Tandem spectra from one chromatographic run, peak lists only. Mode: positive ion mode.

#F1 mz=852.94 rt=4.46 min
strong (>30%): 67.38 184.14 212.15 249.79 393.19 506.38 742.38 750.41 755.35 852.94

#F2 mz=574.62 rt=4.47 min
strong (>30%): 116.07 143.12 334.20 395.51 414.72 446.82 450.21 486.20 503.18 520.55

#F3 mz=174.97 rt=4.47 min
strong (>30%): 51.21 63.63 81.72 115.97 116.93 138.95 140.96 152.95 156.96 174.97

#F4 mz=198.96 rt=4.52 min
strong (>30%): 138.95 138.96 140.96 156.96 174.98 176.98
medium (5-30%): 120.96 139.43 158.97 175.99

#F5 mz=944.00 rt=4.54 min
strong (>30%): 124.08 201.12 368.18 575.27 598.97 657.82 728.52 748.66 812.23 943.98

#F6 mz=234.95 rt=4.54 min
strong (>30%): 109.48 121.09 157.95 180.91 185.05 192.95 200.84 216.94 216.96 232.94

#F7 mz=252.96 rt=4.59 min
strong (>30%): 115.06 130.95 133.88 154.59 158.93 160.80 198.93 216.94 234.96 235.95

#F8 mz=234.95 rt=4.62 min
strong (>30%): 138.96 186.93 198.93 208.93 216.94 234.95
medium (5-30%): 168.93 174.99 182.94 194.92

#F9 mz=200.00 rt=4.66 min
strong (>30%): 120.95 138.97 140.96 156.97 158.97 170.97 174.97 176.98
medium (5-30%): 150.95 159.15

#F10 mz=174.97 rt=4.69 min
strong (>30%): 65.38 102.03 115.96 124.98 138.95 156.96 174.98
medium (5-30%): 90.26 134.98 143.46

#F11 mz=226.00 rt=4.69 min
strong (>30%): 120.95 138.96 144.54 172.02 187.90
medium (5-30%): 104.97 113.97 145.98 169.02 209.04

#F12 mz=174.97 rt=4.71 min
strong (>30%): 138.95 156.96 174.97
medium (5-30%): 120.94 124.97 131.94 142.99 157.00 158.97 172.97

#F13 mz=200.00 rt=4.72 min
strong (>30%): 116.93 138.96 140.96 156.96 158.97 174.97 176.98
medium (5-30%): 55.86 151.51 158.17

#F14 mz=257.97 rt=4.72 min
strong (>30%): 130.93 134.53 139.54 140.64 163.97 198.93 199.92 208.92 216.93 234.94

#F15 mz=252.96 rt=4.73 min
strong (>30%): 160.91 165.92 174.98 198.93 216.94 234.95 234.98 238.92 248.94 252.95

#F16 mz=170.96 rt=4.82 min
strong (>30%): 115.08 115.97 118.93 130.01 133.98 134.94 152.97 154.90 154.95 170.97

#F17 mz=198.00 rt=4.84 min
strong (>30%): 122.94 138.96 140.97 156.96 174.98
medium (5-30%): 116.97 133.97 168.97 176.98 177.00

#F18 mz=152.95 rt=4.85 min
strong (>30%): 115.06 116.94 134.94
medium (5-30%): 64.08 152.96

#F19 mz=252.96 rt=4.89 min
strong (>30%): 59.43 180.92 185.90 198.93 199.93 212.93 216.94 218.95 234.95 236.94

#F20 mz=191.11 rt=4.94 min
strong (>30%): 116.93 134.94 138.99
medium (5-30%): 65.18 119.89 133.97 153.85 170.97 172.97

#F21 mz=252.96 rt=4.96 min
strong (>30%): 140.93 151.07 176.90 180.92 189.35 198.92 204.93 216.94 234.95 236.94

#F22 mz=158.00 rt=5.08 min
strong (>30%): 70.74 104.01 113.62 116.93 125.48 133.98 134.95 142.99 152.96
medium (5-30%): 134.97

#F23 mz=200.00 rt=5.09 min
strong (>30%): 120.95 138.96 139.95 140.96 156.96 158.97 160.97 174.98 176.98 187.02

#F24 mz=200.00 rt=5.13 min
strong (>30%): 77.44 81.28 120.95 134.95 138.96 140.96 142.96 154.47 174.99 176.98

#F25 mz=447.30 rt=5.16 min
strong (>30%): 447.30
medium (5-30%): 195.14 242.91 268.14 270.07 308.80 318.85 319.37 415.83 425.44

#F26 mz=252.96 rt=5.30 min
strong (>30%): 189.02 198.93 212.40 216.95 218.93 221.93 234.95 236.95 238.93 239.93

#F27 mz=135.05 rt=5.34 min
strong (>30%): 115.98 121.09 124.98
medium (5-30%): 116.93 134.94

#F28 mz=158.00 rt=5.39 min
strong (>30%): 65.19 97.96 106.96 116.97 124.97 125.47 133.98 134.94 142.98 153.95

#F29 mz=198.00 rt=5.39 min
strong (>30%): 57.62 106.21 116.93 120.95 138.96 156.96 158.96 174.97 176.98 177.98

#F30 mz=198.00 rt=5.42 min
strong (>30%): 64.31 125.93 138.95 156.97 158.97 174.97 176.97 179.96
medium (5-30%): 47.21 94.94

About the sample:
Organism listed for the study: Actinomyces
Acquired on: maXis
Study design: Fractions of extracts from 39 marine-derived actinomycete bacterial strains were analysed by LC-MS for natural product discovery. Solvent blanks are interspersed between samples. No experimental comparison is designed.
Dataset: ICBG Stuffs Upload
Keywords: proteomics
